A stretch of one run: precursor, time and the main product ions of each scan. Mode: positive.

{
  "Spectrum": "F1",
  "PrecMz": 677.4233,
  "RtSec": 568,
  "ions": [[184.0673, 82], [219.1447, 42], [247.1331, 68], [253.0756, 36], [261.1376, 33], [265.1450, 108], [275.1240, 68], [293.1387, 68], [311.2531, 101], [312.2592, 56], [346.1629, 47], [495.2655, 315], [496.2674, 43], [505.2725, 122], [506.2784, 60], [551.3260, 401], [552.3268, 88], [557.3864, 103], [565.2937, 36], [607.3924, 217], [608.3881, 150], [617.3997, 236], [618.4073, 138], [646.6135, 33], [663.4540, 239], [663.5109, 33], [675.4025, 65], [677.4225, 999]]
}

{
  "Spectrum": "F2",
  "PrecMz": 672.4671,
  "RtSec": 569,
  "ions": [[99.0815, 92], [107.0734, 84], [149.0997, 66], [163.0340, 72], [205.1279, 84], [219.1444, 75], [229.1284, 101], [239.1083, 96], [247.1305, 373], [248.1359, 191], [257.1137, 84], [264.1314, 99], [265.1432, 795], [266.1450, 192], [275.1255, 190], [293.1400, 503], [294.1413, 90], [302.1263, 66], [305.2433, 76], [311.1463, 999], [311.2621, 408], [312.1530, 212], [339.2300, 71], [344.1750, 73], [415.2331, 121], [505.2752, 76], [507.4076, 111], [669.5141, 70]]
}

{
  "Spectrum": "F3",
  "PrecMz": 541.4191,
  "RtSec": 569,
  "ions": [[107.0503, 98], [128.0695, 52], [141.0934, 44], [162.1241, 52], [163.1108, 77], [164.1073, 37], [165.1334, 49], [168.1036, 48], [183.0652, 88], [190.1230, 155], [192.1394, 263], [193.0857, 43], [193.1451, 47], [202.0784, 37], [218.1138, 47], [220.0967, 57], [236.1294, 230], [237.1175, 38], [238.1044, 39], [238.1437, 57], [262.1034, 101], [264.1245, 999], [265.1251, 80], [266.1307, 44], [282.1362, 214], [323.1442, 43], [338.1902, 74], [432.2370, 108]]
}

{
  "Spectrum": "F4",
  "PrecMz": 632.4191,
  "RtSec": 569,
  "ions": [[183.0664, 54], [193.0851, 146], [211.0969, 999], [212.0982, 151], [216.1417, 35], [229.1066, 56], [244.1315, 96], [262.1472, 39], [263.1398, 42], [266.1376, 58], [271.1165, 75], [290.2145, 56], [293.1671, 41], [294.1710, 58], [298.1329, 34], [305.1542, 30], [308.1461, 62], [364.2155, 44], [457.2950, 38], [460.2621, 52], [516.3334, 55], [520.3176, 30], [570.4418, 31], [572.3882, 150], [573.3958, 164], [576.3715, 33], [630.3980, 46], [632.4148, 980]]
}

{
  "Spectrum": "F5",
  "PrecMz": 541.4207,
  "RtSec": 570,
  "ions": [[107.0504, 64], [127.0385, 32], [137.0596, 42], [139.1079, 31], [149.0968, 42], [163.1140, 111], [165.0576, 51], [183.0675, 166], [190.1229, 131], [192.1392, 316], [193.0843, 92], [193.1406, 62], [207.0664, 32], [209.1169, 47], [218.1147, 161], [220.0974, 80], [236.1270, 243], [238.1164, 41], [246.1143, 35], [254.1396, 48], [262.1077, 104], [264.1221, 999], [265.1182, 144], [282.1374, 79], [338.1972, 66], [358.1666, 37], [432.2293, 150], [482.3826, 32]]
}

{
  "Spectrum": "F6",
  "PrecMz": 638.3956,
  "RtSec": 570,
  "ions": [[107.0875, 30], [177.1114, 37], [193.0852, 40], [211.0961, 999], [212.1018, 141], [229.1065, 76], [271.1183, 71], [311.2965, 72], [323.2243, 53], [465.2455, 60], [525.2623, 47], [577.3682, 74], [638.3955, 107]]
}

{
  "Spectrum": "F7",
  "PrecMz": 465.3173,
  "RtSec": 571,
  "ions": [[102.0895, 61], [141.0549, 52], [151.1140, 56], [160.0732, 75], [163.0706, 45], [165.9803, 51], [183.0658, 58], [195.9517, 72], [196.0653, 65], [229.2636, 87], [241.0683, 49], [255.2040, 68], [256.3029, 58], [271.2388, 57], [279.1703, 56], [291.8427, 84], [311.2930, 442], [321.1300, 49], [324.3447, 50], [328.3121, 118], [348.2153, 43], [353.1895, 105], [368.3524, 223], [463.3100, 171], [465.3179, 999]]
}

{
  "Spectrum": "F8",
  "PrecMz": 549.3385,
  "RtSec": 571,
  "ions": [[123.0431, 84], [137.0583, 101], [139.0747, 96], [163.0767, 215], [165.0559, 200], [167.0694, 186], [181.0846, 124], [183.0647, 754], [185.0809, 249], [193.0464, 88], [209.0889, 93], [239.1305, 87], [243.0902, 92], [255.0886, 89], [271.1786, 83], [360.1858, 109], [377.1936, 350], [379.2094, 101], [434.2523, 357], [439.2380, 158], [440.2393, 112], [489.3210, 284], [490.3067, 133], [491.3221, 87], [546.3750, 704], [546.4432, 135], [547.3783, 526], [549.3463, 999]]
}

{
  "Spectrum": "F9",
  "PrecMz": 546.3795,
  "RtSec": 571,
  "ions": [[93.0731, 51], [137.0577, 176], [163.0720, 58], [164.0739, 46], [165.0539, 299], [165.0917, 70], [166.0560, 50], [167.0782, 95], [179.0686, 48], [181.0867, 96], [183.0648, 738], [184.0720, 247], [185.0809, 336], [201.0691, 56], [209.0808, 57], [213.0741, 71], [223.0990, 52], [225.0821, 48], [227.0873, 50], [243.0884, 61], [377.1911, 69], [378.1870, 51], [432.2325, 62], [434.2570, 157], [437.2155, 78], [489.3165, 95], [544.3613, 109], [546.3748, 999]]
}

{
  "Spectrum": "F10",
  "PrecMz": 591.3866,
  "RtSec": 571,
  "ions": [[159.0868, 36], [185.0966, 35], [187.0618, 65], [203.1042, 93], [221.1175, 39], [233.1055, 86], [240.1281, 41], [248.1388, 35], [249.1160, 137], [250.1114, 36], [268.1243, 36], [292.1713, 40], [320.1431, 102], [322.1446, 34], [329.1370, 36], [365.2403, 42], [402.2323, 36], [419.2445, 180], [479.2589, 132], [480.2717, 61], [506.2782, 41], [530.3450, 35], [531.3710, 204], [546.4318, 48], [587.5550, 38], [588.5499, 320], [589.5474, 94], [591.3869, 999]]
}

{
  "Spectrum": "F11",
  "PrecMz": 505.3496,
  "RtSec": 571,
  "ions": [[137.1289, 98], [141.0954, 91], [170.9961, 72], [171.0142, 66], [178.0928, 100], [186.0806, 53], [225.0958, 51], [251.0098, 91], [259.0471, 93], [281.0951, 119], [287.7967, 71], [305.2442, 61], [347.2102, 58], [378.1221, 62], [391.2076, 130], [393.2229, 322], [394.2318, 100], [399.8065, 75], [431.2675, 57], [454.7830, 57], [460.2033, 51], [503.2411, 61], [503.3347, 102], [505.3495, 999]]
}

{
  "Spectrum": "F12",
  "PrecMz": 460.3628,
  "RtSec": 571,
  "ions": [[109.0666, 80], [113.0604, 142], [133.0293, 50], [141.0550, 999], [142.0588, 125], [149.1298, 58], [153.0490, 116], [158.0515, 50], [159.0654, 71], [181.0477, 197], [182.0498, 48], [183.1400, 52], [184.8918, 54], [212.2339, 37], [219.1749, 36], [229.0667, 45], [283.2726, 53], [319.2190, 41], [333.0326, 38], [352.3546, 49], [361.2122, 46], [378.1942, 39], [395.1374, 47]]
}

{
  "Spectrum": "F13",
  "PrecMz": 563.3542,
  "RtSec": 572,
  "ions": [[95.0841, 66], [97.0258, 51], [97.0703, 55], [109.1033, 71], [169.0828, 211], [169.1171, 62], [179.0692, 150], [197.0820, 252], [215.0924, 163], [234.0816, 86], [239.0919, 55], [251.1980, 93], [265.1418, 63], [269.2101, 52], [281.2946, 155], [282.2784, 732], [283.2802, 96], [299.3030, 128], [309.3309, 147], [310.3100, 999], [311.3131, 152], [327.3361, 174], [391.2077, 174], [451.2516, 138], [503.3307, 274], [504.3583, 76], [560.5225, 54], [563.3567, 773]]
}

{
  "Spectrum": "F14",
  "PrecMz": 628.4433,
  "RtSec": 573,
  "ions": [[205.1215, 123], [216.1360, 142], [219.1019, 190], [223.0614, 619], [225.0418, 223], [225.0652, 201], [237.1051, 115], [249.1368, 122], [266.1392, 652], [267.9994, 146], [284.1465, 228], [285.0086, 633], [293.1717, 179], [299.0652, 251], [300.0616, 304], [301.0533, 117], [305.0185, 185], [341.0141, 154], [342.0302, 134], [344.1700, 153], [355.0705, 999], [356.0704, 498], [357.0581, 148], [359.0352, 241], [456.2978, 126], [463.3061, 263], [569.4202, 115], [570.3768, 150]]
}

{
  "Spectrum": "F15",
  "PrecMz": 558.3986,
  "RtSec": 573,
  "ions": [[107.0515, 81], [109.0624, 68], [133.0654, 98], [135.1167, 105], [148.0532, 85], [151.0761, 202], [153.0837, 78], [165.1071, 70], [169.0853, 117], [177.0895, 358], [179.0671, 201], [181.0826, 74], [193.1210, 218], [193.1497, 79], [195.0690, 87], [197.0801, 999], [199.0976, 98], [215.0934, 160], [221.0387, 103], [221.0838, 82], [223.0623, 191], [239.1363, 96], [281.1748, 84], [298.1364, 87], [309.2033, 82], [335.1351, 68], [503.4199, 70], [543.4327, 69]]
}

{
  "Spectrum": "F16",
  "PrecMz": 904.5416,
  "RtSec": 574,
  "ions": [[87.0426, 58], [125.0573, 43], [184.0762, 55], [192.1369, 50], [198.0945, 42], [213.1306, 46], [239.1328, 41], [261.1685, 47], [266.2770, 47], [268.0002, 41], [275.1720, 53], [305.9701, 41], [404.2312, 47], [478.2377, 59], [479.2430, 78], [483.2088, 94], [517.3454, 50], [535.3154, 47], [541.2643, 46], [579.2328, 46], [595.3448, 52], [596.3459, 42], [633.3716, 43], [816.3583, 46], [844.5389, 68], [845.5142, 72], [864.7580, 42], [904.5458, 999]]
}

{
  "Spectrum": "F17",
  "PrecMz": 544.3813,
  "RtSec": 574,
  "ions": [[91.0525, 84], [137.0614, 360], [163.0171, 73], [165.0569, 689], [168.1023, 79], [182.1002, 84], [183.0660, 999], [185.0809, 145], [187.1027, 96], [192.1420, 147], [199.0939, 100], [199.1466, 89], [201.0854, 90], [209.0771, 86], [220.0603, 88], [223.0610, 118], [225.0807, 100], [225.1204, 73], [227.1332, 114], [243.0768, 87], [253.1167, 83], [264.1173, 132], [303.1586, 83], [347.2849, 87], [376.1610, 79], [399.2395, 90], [432.2430, 170], [434.2773, 119]]
}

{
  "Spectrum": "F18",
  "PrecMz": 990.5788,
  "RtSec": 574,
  "ions": [[155.1398, 53], [239.1115, 68], [310.1544, 47], [325.1493, 59], [383.2104, 60], [400.1706, 56], [425.1636, 48], [438.2995, 48], [444.2363, 62], [449.2215, 47], [509.2649, 78], [564.2785, 89], [565.2856, 52], [569.2604, 96], [612.2565, 47], [656.4223, 46], [705.3871, 55], [754.5359, 49], [756.5429, 49], [759.4097, 56], [760.4333, 52], [818.6190, 49], [930.5405, 46], [931.5698, 55], [986.5911, 49], [987.6214, 51], [988.5532, 46], [990.5775, 999]]
}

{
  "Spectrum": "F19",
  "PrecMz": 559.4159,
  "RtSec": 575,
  "ions": [[149.1301, 34], [150.1280, 33], [153.0912, 41], [177.0880, 999], [178.0889, 101], [179.0714, 35], [179.0852, 45], [193.1203, 272], [194.1233, 44], [197.0760, 50], [199.0956, 79], [236.1262, 55], [237.1413, 52], [249.1388, 35], [251.1987, 46], [269.2064, 36], [281.1741, 152], [282.1740, 31], [309.2061, 198], [310.2113, 61], [311.2197, 46], [337.2327, 91], [338.2359, 37], [413.2897, 38], [441.3135, 84], [469.3470, 34], [470.3515, 36]]
}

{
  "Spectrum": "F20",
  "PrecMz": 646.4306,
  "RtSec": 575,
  "ions": [[105.0755, 46], [109.1031, 31], [171.0152, 73], [214.1583, 29], [216.0966, 43], [223.0998, 43], [225.1005, 35], [234.1514, 87], [235.1535, 72], [262.1534, 92], [277.2159, 35], [280.1498, 226], [281.1581, 54], [282.1494, 33], [337.2289, 27], [344.1601, 28], [409.3249, 30], [422.1774, 48], [474.2721, 111], [509.3440, 26], [534.3030, 125], [535.3063, 62], [586.4061, 173], [587.4039, 68], [589.3718, 52], [590.3986, 30], [644.4045, 32], [646.4304, 999]]
}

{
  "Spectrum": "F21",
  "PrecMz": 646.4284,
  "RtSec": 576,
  "ions": [[207.1342, 30], [223.0967, 13], [225.1126, 25], [234.1490, 101], [235.1555, 19], [241.1068, 20], [262.1458, 46], [280.1530, 135], [281.1556, 63], [282.1645, 18], [323.1105, 14], [362.1611, 21], [391.2063, 15], [392.2167, 13], [397.2501, 13], [422.1793, 24], [474.2880, 70], [475.2862, 17], [526.3936, 12], [532.2857, 12], [534.3047, 135], [535.3033, 20], [586.4045, 186], [587.4089, 37], [588.4106, 14], [590.4009, 18], [644.4127, 16], [646.4260, 999]]
}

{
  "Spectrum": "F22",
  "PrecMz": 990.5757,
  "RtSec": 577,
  "ions": [[293.2024, 54], [365.1319, 57], [371.2130, 57], [389.2560, 53], [407.1237, 54], [410.2268, 50], [439.2816, 95], [441.3145, 78], [442.2286, 63], [449.2234, 55], [462.2272, 50], [465.2539, 49], [505.2552, 88], [523.2646, 50], [551.4142, 63], [564.2919, 50], [565.2854, 211], [569.2671, 79], [678.4162, 66], [736.4633, 56], [741.4097, 69], [824.4293, 55], [930.5514, 90], [931.5399, 50], [985.7104, 58], [987.5529, 57], [988.5484, 57], [990.5736, 999]]
}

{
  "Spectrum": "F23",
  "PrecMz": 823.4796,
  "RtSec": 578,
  "ions": [[124.9995, 37], [184.0730, 999], [185.0760, 62], [749.5200, 37], [754.5436, 32], [756.5674, 33], [819.5023, 105], [820.5091, 49], [820.6165, 83], [821.4677, 44], [823.4786, 190]]
}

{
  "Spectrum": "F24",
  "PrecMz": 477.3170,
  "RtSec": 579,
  "ions": [[116.1082, 93], [149.1376, 87], [150.1355, 109], [153.0569, 162], [179.1096, 81], [184.0753, 100], [193.1126, 86], [205.1557, 99], [206.0512, 66], [212.9831, 83], [235.1606, 98], [239.2368, 67], [240.1226, 72], [243.1940, 177], [283.1826, 67], [286.2061, 79], [305.1856, 147], [331.2745, 83], [365.1951, 469], [366.2207, 136], [367.2679, 67], [415.3408, 101], [429.2960, 68], [474.3383, 86], [475.3124, 85], [477.3168, 999]]
}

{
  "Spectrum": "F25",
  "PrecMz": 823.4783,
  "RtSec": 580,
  "ions": [[184.0732, 999], [185.0737, 109], [749.5359, 32], [754.5373, 70], [756.5392, 48], [760.4953, 45], [819.5007, 47], [820.5087, 42], [820.6113, 98], [821.5056, 32], [821.6311, 60], [823.4782, 200]]
}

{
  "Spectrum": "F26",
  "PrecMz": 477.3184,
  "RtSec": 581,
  "ions": [[85.0985, 154], [125.0921, 163], [133.0993, 140], [142.0951, 122], [153.0510, 149], [155.0723, 163], [179.1068, 131], [191.9928, 127], [195.1369, 161], [197.1495, 215], [205.1932, 144], [228.2714, 158], [235.1665, 136], [243.1923, 127], [309.2695, 187], [324.2754, 161], [339.1964, 161], [365.1904, 350], [367.1830, 118], [417.3125, 111], [419.3018, 102], [475.3131, 120], [477.3151, 999]]
}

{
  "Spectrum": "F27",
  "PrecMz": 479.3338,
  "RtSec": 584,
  "ions": [[149.0274, 117], [149.1304, 79], [155.0694, 430], [163.1104, 77], [163.1329, 63], [190.1239, 120], [218.1299, 80], [223.0700, 73], [235.1370, 70], [236.1270, 107], [244.2268, 95], [256.2987, 191], [257.3039, 60], [265.0163, 78], [275.2329, 54], [283.3176, 74], [284.3266, 98], [285.0120, 55], [299.0681, 63], [306.1693, 57], [308.2964, 57], [365.1898, 137], [367.2061, 83], [417.3158, 80], [419.3162, 117], [477.3133, 102], [477.3863, 70], [479.3350, 999]]
}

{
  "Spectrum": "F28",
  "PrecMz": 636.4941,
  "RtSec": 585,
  "ions": [[101.0702, 215], [205.1707, 254], [223.1424, 133], [251.1419, 136], [269.1498, 352], [271.1789, 180], [278.1400, 226], [289.1869, 357], [290.1727, 201], [311.1624, 426], [317.1846, 865], [318.1847, 245], [335.1968, 999], [336.1982, 139], [337.1991, 148], [353.1998, 330], [363.2668, 381], [364.2735, 125], [381.2757, 347], [383.2755, 171], [423.2820, 247], [441.2957, 392], [465.3265, 173], [466.3267, 180], [493.4019, 119], [553.4164, 158], [577.4520, 154], [633.4361, 131]]
}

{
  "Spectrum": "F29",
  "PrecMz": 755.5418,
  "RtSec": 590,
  "ions": [[184.0736, 999], [185.0768, 46], [413.2647, 39], [573.4879, 37], [611.5436, 59], [612.5380, 67], [697.4796, 95], [698.4783, 39]]
}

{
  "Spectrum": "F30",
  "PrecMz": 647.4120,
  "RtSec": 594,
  "ions": [[121.1053, 87], [131.0897, 138], [154.0488, 125], [155.1397, 92], [163.0789, 94], [175.1290, 87], [230.9962, 97], [235.1352, 156], [235.1523, 167], [263.1327, 398], [264.1351, 137], [281.1278, 176], [282.1406, 144], [315.2043, 112], [334.2045, 160], [343.1931, 89], [380.2060, 99], [390.1917, 110], [428.3131, 99], [472.2563, 98], [475.2616, 181], [480.3259, 121], [500.3750, 88], [535.2896, 258], [586.4028, 115], [587.3828, 234], [645.4968, 124], [647.4101, 999]]
}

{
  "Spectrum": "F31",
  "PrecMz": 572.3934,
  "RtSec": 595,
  "ions": [[151.0376, 85], [167.0709, 86], [169.0461, 115], [177.0562, 110], [177.0884, 999], [178.0930, 160], [193.1193, 281], [195.0655, 162], [220.0932, 105], [221.0411, 163], [223.1298, 212], [237.1130, 101], [239.0539, 424], [241.0669, 120], [247.1050, 381], [248.0855, 197], [248.1231, 141], [287.1410, 99], [295.1147, 100], [295.1861, 180], [304.1722, 82], [331.2310, 98], [351.1918, 79], [359.2348, 140], [460.2650, 219], [461.2995, 441], [512.3590, 112], [572.3935, 427]]
}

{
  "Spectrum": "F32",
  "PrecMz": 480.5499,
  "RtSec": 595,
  "ions": [[122.1026, 14], [166.1231, 11], [167.1140, 13], [169.0470, 18], [180.1096, 12], [194.1188, 58], [229.2789, 11], [247.1328, 10], [248.2385, 10], [256.2961, 106], [283.2678, 14], [294.1383, 19], [301.0524, 10], [305.2476, 12], [335.0835, 18], [337.2870, 11], [353.1989, 13], [391.1740, 16], [407.2131, 15], [413.2671, 11], [438.1365, 10], [478.3343, 10], [480.5493, 999]]
}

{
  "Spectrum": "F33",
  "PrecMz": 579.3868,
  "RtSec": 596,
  "ions": [[147.0799, 36], [149.0938, 36], [160.1191, 41], [165.0567, 35], [176.0833, 55], [213.0758, 40], [213.1088, 111], [224.0607, 42], [243.0733, 29], [249.1312, 40], [323.2523, 28], [349.1736, 33], [362.2334, 30], [391.1528, 43], [432.3152, 34], [457.2234, 30], [465.2426, 36], [466.2505, 35], [467.2545, 197], [468.2727, 28], [524.3287, 28], [561.3909, 30], [576.4282, 38], [577.3652, 226], [577.4309, 55], [577.4814, 60], [577.5494, 47], [579.3839, 999]]
}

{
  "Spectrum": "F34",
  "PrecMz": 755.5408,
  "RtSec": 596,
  "ions": [[184.0733, 999], [573.4896, 33], [611.5347, 54], [612.5407, 41], [697.4734, 158], [698.4816, 57], [755.5339, 48]]
}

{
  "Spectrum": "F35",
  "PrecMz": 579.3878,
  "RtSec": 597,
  "ions": [[177.0886, 40], [182.1159, 36], [191.0284, 23], [193.0815, 26], [220.1388, 31], [224.0562, 30], [238.1231, 25], [263.1263, 30], [282.2972, 35], [311.3260, 36], [324.0599, 28], [354.1539, 28], [367.1618, 26], [394.1979, 46], [404.2908, 26], [411.1951, 41], [422.2637, 28], [459.3793, 26], [465.2433, 88], [467.2631, 116], [468.2717, 63], [469.2543, 23], [480.0872, 28], [519.3760, 23], [524.3632, 36], [577.3687, 206], [577.5906, 25], [579.3827, 999]]
}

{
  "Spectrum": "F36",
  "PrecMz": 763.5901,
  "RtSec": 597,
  "ions": [[184.0733, 999], [185.0759, 61], [759.5715, 45], [760.5827, 503], [761.5861, 326]]
}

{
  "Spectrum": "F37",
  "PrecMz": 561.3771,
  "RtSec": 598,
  "ions": [[99.0788, 66], [125.0965, 66], [167.0643, 87], [181.0881, 68], [207.1413, 67], [237.1164, 481], [238.1230, 129], [239.1097, 111], [279.2377, 86], [282.2763, 71], [302.3058, 73], [310.3101, 180], [327.3339, 83], [333.1840, 97], [386.2304, 67], [389.2263, 82], [395.2019, 71], [448.2629, 131], [449.2515, 108], [451.2587, 65], [500.3839, 107], [501.4128, 68], [502.3487, 72], [502.5308, 67], [502.6802, 80], [559.3709, 75], [559.5210, 545], [561.3810, 999]]
}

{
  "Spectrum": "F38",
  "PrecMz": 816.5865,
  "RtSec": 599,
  "ions": [[95.0857, 42], [124.9985, 88], [144.1145, 42], [146.9795, 111], [161.1301, 36], [184.0727, 999], [185.0737, 96], [239.0888, 47], [253.0841, 38], [264.2639, 43], [393.1643, 44], [410.2722, 37], [484.3126, 37], [633.5219, 53], [634.5222, 37], [755.4980, 78], [756.5503, 91], [757.5212, 276], [758.5287, 70], [759.5229, 88], [760.5193, 36], [760.5562, 48], [761.5189, 59], [812.6115, 47], [813.5130, 49], [814.5311, 39], [814.5818, 90], [816.5881, 177]]
}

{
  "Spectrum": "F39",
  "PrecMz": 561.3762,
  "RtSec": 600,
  "ions": [[131.0877, 54], [143.0857, 51], [177.0890, 53], [183.1461, 50], [205.0543, 37], [209.1133, 61], [215.1234, 56], [237.1108, 289], [249.1682, 39], [255.1222, 43], [275.1997, 59], [279.1356, 36], [281.2930, 106], [282.2733, 59], [310.3099, 57], [327.3413, 55], [344.2161, 45], [388.2573, 90], [389.2205, 47], [428.2745, 57], [447.2265, 59], [447.3212, 45], [477.3740, 73], [558.4081, 59], [558.4483, 60], [558.4906, 49], [559.5146, 999], [561.3802, 485]]
}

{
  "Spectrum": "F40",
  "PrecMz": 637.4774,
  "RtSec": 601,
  "ions": [[223.1424, 249], [241.1528, 159], [251.1414, 241], [269.1524, 538], [270.1414, 122], [283.2664, 182], [307.2027, 199], [311.1583, 118], [311.2966, 190], [329.1672, 176], [335.2011, 451], [353.2047, 818], [363.2630, 381], [381.2763, 999], [382.2827, 188], [396.2931, 172], [423.2821, 868], [424.2797, 285], [441.2924, 182], [465.3377, 767], [466.3315, 381], [493.4062, 197], [525.3488, 460], [553.4161, 410], [554.4282, 262], [577.4586, 491], [578.4561, 294], [637.4857, 412]]
}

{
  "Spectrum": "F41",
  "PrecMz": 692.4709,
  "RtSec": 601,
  "ions": [[97.1052, 51], [168.0710, 41], [182.0780, 53], [184.0723, 354], [184.1007, 65], [208.1375, 37], [211.0589, 57], [228.0813, 36], [267.1250, 62], [277.2122, 51], [284.1506, 58], [307.2178, 71], [340.2133, 39], [360.2499, 36], [393.1831, 39], [450.2867, 40], [451.2840, 38], [478.2784, 47], [498.3375, 115], [506.3781, 56], [520.3199, 94], [580.3293, 60], [610.4622, 163], [611.4815, 50], [632.4494, 490], [633.4537, 127], [634.4867, 42], [692.4698, 999]]
}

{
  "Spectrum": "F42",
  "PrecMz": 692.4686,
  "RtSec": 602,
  "ions": [[97.0624, 47], [131.1098, 61], [184.0732, 467], [185.0776, 59], [207.1347, 37], [285.1933, 46], [288.1581, 57], [294.2025, 43], [309.2760, 41], [311.2576, 49], [319.1304, 40], [324.2183, 38], [347.2621, 41], [358.2392, 40], [386.2254, 47], [417.3381, 38], [498.3410, 77], [519.4620, 43], [549.4884, 44], [580.3447, 42], [610.4606, 102], [611.4774, 79], [632.4546, 260], [633.4476, 81], [688.5059, 60], [689.4122, 47], [689.4948, 42], [692.4662, 999]]
}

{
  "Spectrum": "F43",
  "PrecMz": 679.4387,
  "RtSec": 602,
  "ions": [[135.1188, 74], [139.0751, 76], [193.0837, 140], [195.1017, 104], [221.0848, 111], [237.0785, 141], [239.0917, 272], [247.2047, 65], [292.2381, 63], [293.1719, 93], [313.1678, 156], [320.1519, 81], [325.2832, 79], [330.1756, 72], [330.2123, 66], [353.2211, 65], [477.3180, 113], [495.2667, 115], [496.2697, 79], [496.3516, 67], [552.3491, 79], [565.3054, 63], [619.4020, 66], [663.4406, 81], [664.4645, 76], [676.4724, 67], [677.4193, 556], [679.4383, 999]]
}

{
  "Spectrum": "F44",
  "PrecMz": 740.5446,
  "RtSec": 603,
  "ions": [[177.1617, 32], [184.0737, 999], [185.0769, 100], [361.2714, 47], [663.4941, 141], [664.4908, 63], [736.5754, 35]]
}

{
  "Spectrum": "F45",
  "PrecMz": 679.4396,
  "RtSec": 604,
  "ions": [[130.1264, 77], [163.1224, 55], [175.0775, 101], [181.0824, 53], [193.0851, 69], [195.0974, 76], [197.1024, 64], [211.0997, 57], [222.0916, 51], [227.0972, 53], [239.0944, 377], [240.0922, 147], [255.0807, 73], [257.1039, 107], [295.1497, 68], [311.1427, 73], [313.1630, 78], [477.3112, 75], [507.2881, 81], [551.3418, 60], [565.2939, 56], [617.3932, 95], [619.4110, 51], [620.4305, 72], [663.4645, 54], [676.4664, 108], [677.4214, 388], [679.4360, 999]]
}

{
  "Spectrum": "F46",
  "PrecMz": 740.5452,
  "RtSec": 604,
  "ions": [[184.0733, 999], [185.0770, 138], [186.0780, 62], [361.2776, 38], [663.4935, 126], [664.4968, 53]]
}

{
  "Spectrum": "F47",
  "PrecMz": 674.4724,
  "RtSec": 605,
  "ions": [[175.0793, 112], [193.0905, 386], [219.0743, 121], [221.0835, 391], [222.0839, 125], [237.0751, 591], [239.0898, 999], [240.0963, 215], [255.0842, 410], [257.0995, 352], [269.1954, 112], [293.1334, 106], [295.1586, 131], [297.1020, 128], [311.1519, 124], [313.1748, 220], [323.1524, 166], [390.2547, 108], [393.1564, 133], [416.2197, 124], [431.1884, 109], [433.3306, 113], [502.2906, 119], [561.3284, 134], [562.3742, 135], [617.4005, 151], [671.5071, 181], [672.4421, 296]]
}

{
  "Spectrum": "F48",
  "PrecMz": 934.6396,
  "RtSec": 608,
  "ions": [[415.1758, 409], [416.1762, 89], [471.2375, 570], [472.2413, 201], [527.2993, 999], [528.3038, 275], [563.2253, 114], [581.2380, 609], [582.2427, 191], [583.3666, 107], [619.2873, 143], [620.2885, 81], [637.2996, 742], [638.3035, 273], [639.4247, 150], [640.4270, 77], [675.3519, 260], [676.3545, 105], [693.3629, 894], [694.3683, 336], [695.3686, 86], [731.4126, 272], [732.4189, 139], [749.4268, 664], [750.4268, 346], [751.4255, 120], [805.4860, 85], [934.6335, 177]]
}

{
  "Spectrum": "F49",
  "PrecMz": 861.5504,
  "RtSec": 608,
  "ions": [[415.1740, 870], [416.1749, 194], [471.2375, 923], [472.2373, 206], [473.2479, 52], [527.2975, 999], [528.3030, 337], [529.3110, 66], [563.2267, 159], [564.2270, 92], [565.2230, 51], [581.2336, 366], [582.2353, 122], [583.3606, 62], [584.3635, 55], [619.2934, 167], [620.2938, 93], [637.3019, 171], [638.3005, 63], [675.3559, 154], [676.3547, 102], [693.3638, 82], [694.3724, 47], [731.4136, 162], [732.4092, 60], [749.4210, 53], [800.5306, 46], [861.5527, 349]]
}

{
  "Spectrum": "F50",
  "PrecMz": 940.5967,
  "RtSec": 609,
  "ions": [[415.1728, 29], [416.1783, 30], [471.2448, 37], [472.2410, 68], [527.3081, 33], [528.3090, 85], [529.3021, 74], [530.3003, 23], [582.2296, 47], [583.2436, 43], [584.3612, 27], [620.3044, 25], [621.2933, 27], [638.3057, 44], [639.3044, 68], [640.3001, 36], [676.3523, 23], [677.3685, 22], [694.3722, 51], [695.3635, 67], [732.4175, 28], [733.4318, 43], [750.4294, 27], [751.4323, 79], [752.4197, 26], [936.6382, 26], [937.6402, 26], [940.6000, 999]]
}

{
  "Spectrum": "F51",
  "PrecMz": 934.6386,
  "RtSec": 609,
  "ions": [[415.1750, 453], [416.1766, 94], [471.2369, 719], [472.2401, 195], [527.2994, 999], [528.3013, 312], [529.3047, 67], [563.2308, 160], [581.2370, 624], [582.2390, 197], [583.3626, 201], [619.2893, 185], [620.2924, 82], [637.2993, 737], [638.3016, 306], [639.4283, 201], [640.4293, 93], [675.3547, 230], [676.3597, 120], [693.3638, 637], [694.3670, 266], [731.4169, 284], [732.4218, 121], [749.4249, 539], [750.4287, 205], [751.4296, 81], [805.4877, 70], [934.6400, 188]]
}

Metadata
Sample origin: Homo sapiens
Mass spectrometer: maXis
Preparation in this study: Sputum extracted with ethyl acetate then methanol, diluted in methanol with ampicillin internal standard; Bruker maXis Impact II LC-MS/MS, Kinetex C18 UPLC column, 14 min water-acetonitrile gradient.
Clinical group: cystic fibrosis
Method: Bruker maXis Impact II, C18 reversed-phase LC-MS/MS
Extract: ethyl acetate and methanol
Material: sputum
Title: Longitudinal CF Sputum Samples
